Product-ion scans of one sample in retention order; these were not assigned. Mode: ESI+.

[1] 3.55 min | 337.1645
[79.055, 11];
[81.071, 12];
[91.055, 15];
[95.050, 14];
[97.065, 30];
[101.024, 12];
[105.070, 13];
[109.065, 12];
[113.060, 19];
[115.039, 13];
[117.070, 14];
[119.086, 11];
[125.024, 14];
[129.070, 15];
[131.086, 12];
[145.065, 14];
[149.060, 11];
[159.081, 12];
[161.096, 15];
[301.144, 13];
[319.153, 22];
[337.163, 100]

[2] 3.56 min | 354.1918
[81.071, 50];
[91.055, 79];
[97.065, 93];
[105.070, 56];
[109.065, 50];
[117.070, 72];
[129.070, 100];
[131.086, 58];
[133.065, 52];
[141.070, 83];
[143.086, 73];
[145.065, 64];
[155.086, 90];
[157.101, 52];
[159.081, 51];
[165.070, 53];
[167.085, 90];
[171.080, 62];
[181.101, 57];
[185.096, 54];
[187.076, 57];
[195.117, 50]

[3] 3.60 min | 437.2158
[81.034, 13];
[137.059, 12];
[153.052, 11];
[179.031, 12];
[183.063, 13];
[197.081, 12];
[209.079, 46];
[237.074, 11];
[249.075, 16];
[251.089, 21];
[275.090, 17];
[277.107, 27];
[293.100, 14];
[293.134, 14];
[295.115, 29];
[343.189, 13];
[367.134, 13];
[369.152, 38];
[377.156, 12];
[391.138, 13];
[405.152, 91];
[419.166, 100]

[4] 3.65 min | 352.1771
[79.055, 60];
[81.071, 100];
[91.055, 65];
[95.050, 46];
[105.070, 52];
[109.065, 61];
[128.062, 42];
[129.070, 67];
[141.070, 61];
[143.086, 43];
[145.065, 48];
[153.070, 42];
[155.086, 72];
[169.101, 48];
[171.080, 46];
[179.085, 56];
[183.081, 53];
[197.096, 44];
[211.112, 44];
[227.070, 95];
[299.128, 52];
[317.138, 84]

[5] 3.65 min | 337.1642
[79.055, 13];
[91.055, 16];
[95.050, 16];
[97.065, 22];
[105.070, 13];
[107.050, 10];
[109.065, 13];
[115.039, 10];
[117.070, 10];
[119.086, 13];
[123.081, 10];
[125.023, 16];
[129.070, 12];
[135.081, 11];
[143.086, 10];
[157.102, 10];
[159.081, 11];
[161.097, 12];
[189.092, 10];
[319.116, 18];
[319.155, 20];
[337.163, 100]

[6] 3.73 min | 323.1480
[79.055, 8];
[81.071, 10];
[83.050, 8];
[91.055, 9];
[93.071, 10];
[95.050, 13];
[95.086, 9];
[99.044, 9];
[101.060, 8];
[105.070, 10];
[107.050, 8];
[109.065, 11];
[121.065, 12];
[123.042, 19];
[123.081, 8];
[147.081, 9];
[163.076, 10];
[189.091, 9];
[223.095, 10];
[291.121, 8];
[305.138, 15];
[323.147, 100]

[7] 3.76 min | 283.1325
[91.055, 18];
[99.045, 13];
[105.071, 12];
[109.066, 15];
[129.070, 19];
[131.086, 13];
[143.086, 17];
[145.066, 13];
[165.071, 14];
[167.085, 23];
[179.087, 16];
[181.101, 22];
[185.097, 13];
[195.117, 28];
[209.081, 12];
[213.129, 13];
[223.113, 45];
[237.128, 25];
[241.122, 23];
[255.139, 30];
[265.122, 21];
[283.132, 100]

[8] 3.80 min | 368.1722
[79.055, 71];
[81.034, 66];
[81.071, 76];
[91.055, 72];
[95.050, 95];
[97.029, 46];
[97.065, 63];
[105.070, 49];
[107.050, 62];
[109.065, 100];
[117.070, 50];
[123.044, 48];
[125.023, 45];
[129.070, 53];
[133.065, 42];
[141.070, 40];
[143.086, 44];
[145.065, 64];
[149.060, 52];
[161.060, 42];
[171.081, 42];
[252.129, 84]

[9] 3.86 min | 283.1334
[91.055, 11];
[95.050, 8];
[129.070, 12];
[141.070, 11];
[143.086, 11];
[145.065, 9];
[165.070, 12];
[167.085, 18];
[179.086, 10];
[181.101, 21];
[185.096, 14];
[195.117, 33];
[205.102, 15];
[213.128, 9];
[219.119, 11];
[223.112, 47];
[237.128, 23];
[239.107, 14];
[241.122, 25];
[255.138, 18];
[265.123, 28];
[283.132, 100]

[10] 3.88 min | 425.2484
[81.034, 2];
[93.071, 3];
[109.065, 2];
[115.040, 3];
[125.023, 2];
[131.086, 2];
[191.082, 11];
[203.082, 10];
[225.075, 2];
[229.099, 3];
[231.112, 3];
[241.099, 7];
[251.090, 3];
[255.782, 2];
[268.120, 3];
[281.133, 2];
[283.144, 79];
[311.175, 6];
[341.186, 32];
[379.082, 2];
[389.196, 3];
[425.250, 100]

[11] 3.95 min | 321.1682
[79.055, 9];
[81.071, 9];
[91.055, 9];
[93.071, 11];
[95.050, 10];
[95.086, 8];
[105.071, 8];
[109.065, 9];
[121.065, 8];
[123.081, 14];
[125.024, 10];
[133.065, 8];
[137.060, 10];
[145.101, 10];
[147.081, 9];
[149.059, 12];
[159.081, 8];
[205.085, 8];
[285.148, 10];
[303.122, 9];
[303.157, 12];
[321.168, 100]

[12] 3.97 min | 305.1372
[81.070, 24];
[91.055, 21];
[93.071, 17];
[95.050, 20];
[95.086, 18];
[99.081, 20];
[105.070, 15];
[111.044, 15];
[117.070, 20];
[121.065, 14];
[129.070, 19];
[137.060, 22];
[143.085, 21];
[147.081, 16];
[149.060, 33];
[161.096, 17];
[175.076, 15];
[189.091, 17];
[190.134, 15];
[287.129, 14];
[287.164, 27];
[305.137, 100]

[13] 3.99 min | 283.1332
[91.055, 16];
[117.070, 14];
[129.070, 13];
[141.070, 14];
[153.070, 13];
[155.086, 13];
[165.070, 24];
[167.085, 33];
[179.086, 13];
[181.101, 25];
[195.080, 13];
[195.117, 36];
[205.123, 17];
[209.097, 15];
[219.118, 13];
[223.113, 38];
[237.129, 22];
[239.106, 15];
[241.122, 29];
[255.138, 25];
[265.122, 19];
[283.131, 100]

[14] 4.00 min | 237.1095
[91.055, 20];
[93.070, 23];
[95.050, 20];
[105.071, 16];
[107.050, 18];
[107.086, 19];
[109.065, 18];
[111.045, 16];
[123.043, 20];
[131.086, 17];
[135.081, 23];
[145.101, 17];
[149.060, 16];
[149.096, 24];
[163.076, 21];
[172.978, 16];
[177.091, 24];
[181.050, 16];
[213.923, 23];
[219.099, 30];
[219.139, 18];
[237.108, 100]

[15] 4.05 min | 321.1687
[81.071, 16];
[91.055, 17];
[93.070, 18];
[95.050, 15];
[105.070, 18];
[107.086, 14];
[117.070, 16];
[119.086, 15];
[121.065, 12];
[125.024, 14];
[129.070, 20];
[131.086, 14];
[133.102, 13];
[137.060, 14];
[143.086, 16];
[145.065, 15];
[145.102, 13];
[155.086, 13];
[159.081, 14];
[187.076, 12];
[303.160, 29];
[321.168, 100]

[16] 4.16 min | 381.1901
[79.055, 17];
[81.071, 17];
[87.044, 18];
[91.055, 16];
[93.071, 17];
[95.050, 14];
[97.065, 21];
[105.070, 14];
[107.049, 18];
[109.065, 16];
[115.039, 100];
[115.076, 19];
[125.024, 15];
[131.086, 19];
[137.060, 18];
[147.081, 13];
[149.096, 26];
[177.091, 24];
[195.101, 20];
[349.164, 13];
[363.180, 23];
[381.188, 77]

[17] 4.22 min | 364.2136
[79.055, 41];
[81.071, 78];
[93.070, 72];
[95.050, 65];
[95.086, 37];
[105.070, 53];
[109.065, 59];
[115.039, 100];
[119.086, 43];
[129.070, 48];
[143.085, 46];
[157.101, 43];
[163.075, 42];
[167.009, 38];
[171.081, 37];
[183.116, 45];
[187.075, 37];
[217.086, 46];
[293.212, 52];
[323.147, 73];
[329.139, 42];
[364.218, 82]

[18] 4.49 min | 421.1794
[81.071, 3];
[95.086, 2];
[109.065, 2];
[109.101, 2];
[115.040, 2];
[171.082, 2];
[183.063, 3];
[205.083, 2];
[209.079, 9];
[235.093, 4];
[293.136, 3];
[321.080, 4];
[327.159, 4];
[339.091, 6];
[341.173, 32];
[357.102, 4];
[359.183, 72];
[361.164, 4];
[375.111, 2];
[389.155, 7];
[403.171, 22];
[421.182, 100]

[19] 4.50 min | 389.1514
[153.052, 11];
[177.089, 8];
[179.031, 35];
[215.104, 10];
[235.057, 15];
[259.094, 3];
[317.099, 2];
[327.159, 5];
[329.173, 3];
[343.154, 2];
[345.167, 82];
[371.146, 8];
[371.184, 3];
[389.156, 100]

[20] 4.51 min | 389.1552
[81.071, 2];
[121.065, 2];
[153.052, 8];
[177.089, 2];
[179.032, 33];
[215.104, 10];
[235.058, 5];
[235.095, 3];
[259.095, 2];
[327.158, 5];
[329.175, 2];
[345.167, 76];
[356.705, 3];
[371.147, 7];
[371.185, 3];
[389.157, 100]

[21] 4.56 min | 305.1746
[79.055, 39];
[81.071, 25];
[91.055, 77];
[93.070, 37];
[105.070, 47];
[117.070, 61];
[119.086, 32];
[129.070, 77];
[131.086, 46];
[141.070, 44];
[143.086, 52];
[145.065, 27];
[145.101, 32];
[147.081, 36];
[149.060, 47];
[155.086, 50];
[157.102, 25];
[167.085, 39];
[169.101, 29];
[173.096, 25];
[287.164, 36];
[305.173, 100]

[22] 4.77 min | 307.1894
[79.055, 12];
[81.071, 16];
[91.055, 11];
[93.070, 17];
[95.050, 18];
[95.086, 12];
[105.071, 12];
[107.086, 11];
[109.065, 13];
[109.102, 14];
[115.039, 20];
[119.086, 10];
[121.101, 16];
[123.045, 17];
[131.086, 14];
[137.060, 11];
[145.101, 12];
[149.060, 10];
[151.076, 12];
[209.117, 27];
[289.180, 24];
[307.189, 100]

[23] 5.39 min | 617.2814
[93.070, 5];
[103.985, 12];
[133.065, 5];
[139.065, 4];
[167.008, 15];
[224.915, 4];
[248.084, 5];
[275.834, 4];
[331.128, 100]

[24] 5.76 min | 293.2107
[79.055, 11];
[81.071, 24];
[93.070, 14];
[95.050, 37];
[95.086, 26];
[105.070, 14];
[107.086, 19];
[109.102, 15];
[119.086, 9];
[121.102, 17];
[131.086, 16];
[133.102, 11];
[135.081, 10];
[135.117, 9];
[145.102, 10];
[149.096, 22];
[151.111, 10];
[163.112, 18];
[179.143, 30];
[247.206, 21];
[275.201, 33];
[293.209, 100]

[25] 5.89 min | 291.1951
[81.071, 7];
[91.055, 19];
[93.071, 16];
[95.086, 9];
[99.045, 58];
[105.070, 17];
[107.086, 10];
[109.029, 15];
[111.044, 8];
[117.070, 14];
[119.086, 9];
[121.101, 10];
[127.039, 33];
[129.070, 13];
[131.086, 12];
[133.102, 8];
[143.086, 9];
[145.049, 8];
[149.060, 12];
[157.102, 15];
[273.185, 26];
[291.194, 100]

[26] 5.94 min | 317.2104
[81.070, 7];
[91.055, 9];
[93.070, 8];
[95.049, 5];
[95.086, 6];
[105.070, 7];
[107.086, 6];
[117.070, 6];
[119.085, 7];
[121.101, 6];
[129.070, 8];
[133.101, 5];
[143.086, 10];
[145.101, 5];
[147.081, 5];
[169.101, 6];
[183.117, 5];
[215.143, 6];
[239.144, 5];
[281.191, 5];
[299.201, 13];
[317.207, 100]

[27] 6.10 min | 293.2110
[81.071, 16];
[91.055, 14];
[93.070, 12];
[95.086, 18];
[97.065, 15];
[99.081, 14];
[105.070, 16];
[107.086, 12];
[109.102, 16];
[119.086, 16];
[131.086, 18];
[135.081, 17];
[145.101, 12];
[149.060, 13];
[149.096, 12];
[159.117, 14];
[177.127, 30];
[215.180, 12];
[247.206, 17];
[257.191, 17];
[275.201, 38];
[293.208, 100]

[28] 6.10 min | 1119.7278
[236.840, 3];
[250.821, 2];
[483.311, 2];
[511.341, 6];
[571.361, 100];
[572.366, 18];
[573.370, 10];
[841.243, 2]

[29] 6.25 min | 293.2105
[79.055, 19];
[81.034, 37];
[81.070, 28];
[83.050, 11];
[91.055, 13];
[93.070, 20];
[95.050, 33];
[95.086, 24];
[105.070, 49];
[107.086, 13];
[109.065, 11];
[109.101, 9];
[123.081, 100];
[131.086, 12];
[133.101, 15];
[145.101, 9];
[151.075, 41];
[151.112, 49];
[159.117, 9];
[257.190, 12];
[275.201, 62];
[293.208, 71]

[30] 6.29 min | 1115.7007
[491.314, 12];
[551.246, 2];
[551.334, 75];
[569.345, 100]

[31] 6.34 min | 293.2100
[79.055, 46];
[81.071, 78];
[91.055, 33];
[93.070, 65];
[95.050, 33];
[95.086, 44];
[101.060, 35];
[105.070, 53];
[107.086, 30];
[111.044, 56];
[117.070, 45];
[123.081, 49];
[131.086, 43];
[145.101, 67];
[149.133, 32];
[151.076, 31];
[159.117, 48];
[191.143, 34];
[229.195, 100];
[257.189, 27];
[275.200, 61];
[293.208, 89]

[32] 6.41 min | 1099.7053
[186.164, 3];
[265.039, 4];
[491.317, 4];
[551.335, 67];
[553.351, 17];
[569.345, 100];
[592.538, 3]

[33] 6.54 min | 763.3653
[104.992, 2];
[135.003, 2];
[142.939, 38];
[171.975, 2];
[304.991, 20];
[481.365, 8];
[542.551, 2];
[643.419, 9];
[763.367, 100]

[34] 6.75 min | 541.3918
[185.043, 1];
[200.953, 2];
[233.152, 4];
[379.281, 2];
[481.295, 1];
[481.365, 19];
[541.388, 100]

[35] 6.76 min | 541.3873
[97.016, 1];
[107.086, 1];
[123.043, 1];
[127.881, 1];
[160.939, 1];
[185.043, 1];
[190.862, 1];
[200.953, 1];
[233.151, 5];
[327.159, 1];
[336.930, 1];
[357.090, 1];
[379.282, 3];
[410.827, 1];
[481.365, 19];
[541.390, 100]

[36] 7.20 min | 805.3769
[104.993, 9];
[142.939, 100];
[148.920, 6];
[304.992, 23];
[463.352, 6];
[523.376, 7];
[685.427, 7];
[745.354, 25];
[805.380, 68]

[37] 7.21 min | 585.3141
[113.060, 10];
[154.128, 5];
[158.851, 5];
[256.223, 5];
[294.931, 5];
[319.164, 16];
[333.384, 6];
[381.134, 8];
[449.123, 8];
[455.278, 33];
[525.354, 15];
[567.307, 100];
[585.315, 87]

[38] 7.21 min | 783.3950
[81.071, 4];
[93.071, 3];
[95.086, 4];
[105.071, 2];
[107.086, 4];
[121.102, 3];
[133.102, 3];
[135.117, 3];
[137.133, 3];
[147.118, 2];
[149.021, 4];
[167.032, 6];
[185.042, 27];
[233.151, 16];
[265.001, 5];
[445.346, 3];
[463.355, 20];
[481.367, 7];
[505.368, 3];
[523.376, 100];
[541.387, 64];
[703.439, 5]

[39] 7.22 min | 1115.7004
[491.312, 18];
[551.334, 100];
[569.345, 85]

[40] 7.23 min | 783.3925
[105.071, 3];
[107.086, 6];
[109.101, 2];
[121.102, 2];
[133.101, 3];
[135.117, 4];
[137.132, 2];
[149.021, 2];
[149.132, 2];
[167.032, 6];
[175.148, 2];
[185.042, 27];
[231.211, 3];
[233.151, 14];
[265.000, 6];
[291.259, 2];
[445.347, 3];
[463.355, 17];
[481.365, 7];
[523.376, 100];
[541.387, 74];
[703.448, 3]

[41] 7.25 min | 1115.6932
[94.875, 2];
[131.997, 2];
[217.947, 3];
[292.732, 2];
[326.311, 3];
[378.116, 3];
[385.460, 3];
[491.314, 16];
[551.334, 100];
[569.346, 93];
[974.344, 3]

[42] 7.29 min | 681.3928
[93.070, 3];
[94.034, 3];
[475.164, 3];
[493.327, 9];
[493.911, 3];
[499.078, 4];
[535.334, 10];
[553.350, 79];
[681.389, 100]

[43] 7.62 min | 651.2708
[310.056, 6];
[481.300, 11];
[551.333, 34];
[553.345, 32];
[569.345, 38];
[633.261, 10];
[651.268, 100]

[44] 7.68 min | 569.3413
[98.961, 4];
[103.991, 3];
[186.891, 4];
[269.880, 4];
[491.313, 14];
[509.325, 6];
[551.334, 67];
[569.337, 100]

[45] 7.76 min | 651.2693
[163.111, 5];
[453.493, 5];
[481.290, 9];
[551.337, 23];
[569.344, 43];
[651.269, 100]

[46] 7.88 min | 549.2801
[149.019, 100];
[171.003, 4];
[445.233, 14];
[549.278, 15]

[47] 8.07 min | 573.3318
[231.136, 3];
[310.030, 2];
[310.061, 3];
[477.334, 11];
[537.355, 100];
[573.332, 87]

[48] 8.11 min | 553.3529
[79.014, 1];
[85.057, 1];
[88.050, 1];
[152.005, 1];
[193.083, 1];
[232.024, 1];
[473.283, 1];
[475.316, 2];
[493.329, 12];
[535.339, 11];
[553.353, 100]

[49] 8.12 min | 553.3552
[158.190, 1];
[171.184, 1];
[246.094, 1];
[247.132, 1];
[290.297, 1];
[449.269, 2];
[493.327, 11];
[535.341, 11];
[553.354, 100]

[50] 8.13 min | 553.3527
[119.065, 1];
[253.754, 1];
[310.058, 1];
[475.322, 2];
[493.329, 11];
[495.215, 1];
[535.338, 13];
[553.352, 100]

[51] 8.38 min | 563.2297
[132.964, 4];
[256.940, 5];
[282.861, 5];
[305.689, 5];
[463.247, 5];
[475.171, 5];
[489.229, 12];
[490.202, 24];
[507.241, 5];
[517.223, 69];
[535.233, 73];
[563.229, 100]

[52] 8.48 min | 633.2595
[85.065, 4];
[107.086, 3];
[125.096, 15];
[133.101, 3];
[135.042, 3];
[137.097, 4];
[159.117, 2];
[163.112, 4];
[205.159, 5];
[213.165, 3];
[311.238, 5];
[329.248, 3];
[411.252, 3];
[427.246, 21];
[439.281, 18];
[491.314, 15];
[505.332, 3];
[533.324, 14];
[535.339, 9];
[551.334, 100];
[553.340, 8];
[633.259, 85]

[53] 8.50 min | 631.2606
[81.071, 3];
[125.097, 13];
[147.117, 4];
[205.159, 7];
[241.822, 4];
[275.158, 4];
[299.922, 4];
[310.042, 5];
[310.073, 5];
[311.238, 9];
[320.922, 4];
[329.249, 6];
[427.245, 22];
[439.284, 17];
[463.178, 4];
[491.314, 14];
[533.325, 10];
[551.335, 99];
[631.260, 100]

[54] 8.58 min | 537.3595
[81.071, 1];
[95.086, 1];
[144.011, 1];
[155.976, 1];
[231.136, 1];
[282.280, 1];
[477.335, 10];
[519.305, 12];
[537.359, 100]

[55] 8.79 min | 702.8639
[90.977, 37];
[158.964, 50];
[226.951, 100];
[294.938, 3];
[329.242, 2];
[362.926, 13];
[430.916, 3];
[661.289, 5];
[662.298, 3]

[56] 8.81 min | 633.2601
[95.086, 2];
[107.086, 4];
[125.097, 8];
[137.096, 3];
[205.159, 4];
[296.160, 2];
[411.249, 4];
[427.246, 5];
[439.283, 7];
[491.314, 12];
[533.324, 8];
[551.334, 84];
[553.341, 7];
[633.259, 100]

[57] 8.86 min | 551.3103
[110.086, 2];
[294.157, 2];
[308.007, 3];
[402.867, 2];
[477.336, 5];
[551.303, 100]

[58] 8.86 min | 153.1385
[79.997, 2];
[88.005, 1];
[89.003, 15];
[98.008, 4];
[100.014, 1];
[101.012, 3];
[111.092, 1];
[112.018, 4];
[117.960, 6];
[135.970, 3];
[140.976, 2];
[153.139, 100]

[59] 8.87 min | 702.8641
[90.977, 38];
[158.964, 50];
[226.951, 100];
[294.940, 4];
[362.926, 17];
[430.914, 7]

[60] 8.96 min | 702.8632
[90.977, 37];
[158.964, 50];
[226.951, 100];
[294.941, 3];
[362.927, 16];
[363.228, 5];
[430.914, 4]

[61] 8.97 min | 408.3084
[81.019, 78];
[94.027, 35];
[95.034, 3];
[108.043, 9];
[122.058, 7];
[136.073, 13];
[137.082, 4];
[150.089, 13];
[164.105, 19];
[178.120, 17];
[192.136, 11];
[206.116, 3];
[206.151, 13];
[220.168, 3];
[221.175, 28];
[236.163, 5];
[248.162, 8];
[250.178, 100];
[266.173, 26];
[362.306, 2];
[406.292, 5]

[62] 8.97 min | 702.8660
[90.977, 38];
[158.964, 53];
[226.951, 100];
[294.940, 4];
[362.926, 18];
[363.227, 4];
[430.916, 5]

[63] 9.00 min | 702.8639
[90.977, 40];
[158.964, 50];
[226.952, 100];
[294.940, 4];
[362.926, 19];
[430.914, 4]

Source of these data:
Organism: Stachytarpheta cayennensis
MS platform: Q Exactive
Material: plant
Latitude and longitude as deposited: 21.64 N, 158.07 W
Extract: methanol-water (4:1)
Method: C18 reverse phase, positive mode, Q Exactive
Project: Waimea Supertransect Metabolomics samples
